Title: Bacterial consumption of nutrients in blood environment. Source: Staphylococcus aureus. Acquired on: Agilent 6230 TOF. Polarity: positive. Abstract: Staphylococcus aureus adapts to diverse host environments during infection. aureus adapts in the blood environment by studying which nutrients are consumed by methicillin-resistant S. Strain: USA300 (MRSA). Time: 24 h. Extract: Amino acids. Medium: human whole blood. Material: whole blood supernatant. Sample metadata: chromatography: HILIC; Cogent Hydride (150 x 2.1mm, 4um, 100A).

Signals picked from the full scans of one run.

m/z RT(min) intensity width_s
287.094 14.89 8.5e3 45
263.089 14.91 1.4e4 19
233.084 14.91 1.1e4 11
232.106 14.91 8.4e3 24
293.151 14.92 1.8e4 8
323.171 14.92 6.8e3 9
251.122 14.94 1.8e4 69
123.015 14.94 1.6e4 6
171.092 14.94 1.4e4 39
142.077 14.94 7.0e3 10
295.204 14.96 1.7e4 18
381.212 14.96 7.5e3 35
315.033 14.97 7.6e3 35
279.212 14.97 6.8e3 11
281.155 14.99 9.9e3 27
270.113 15.01 1.1e4 9
205.061 15.02 1.3e4 40
263.170 15.02 1.0e4 86
170.078 15.02 9.6e3 14
192.075 15.02 7.1e3 11
188.193 15.02 7.0e3 25
263.092 15.04 1.3e4 5
189.063 15.04 7.0e3 7
237.111 15.07 2.4e4 140
295.203 15.07 1.6e4 10
307.139 15.07 8.8e3 49
277.147 15.07 8.7e3 17
159.015 15.09 9.9e3 31
262.092 15.09 9.6e3 13
56.975 15.09 9.3e3 38
233.088 15.11 1.0e4 13
170.082 15.11 9.6e3 16
246.124 15.11 9.3e3 26
291.113 15.11 6.9e3 17
172.089 15.11 6.9e3 5
249.185 15.12 1.2e4 81
115.081 15.12 9.5e3 17
132.098 15.14 1.5e4 65
276.083 15.14 7.5e3 35
213.146 15.16 9.3e3 115
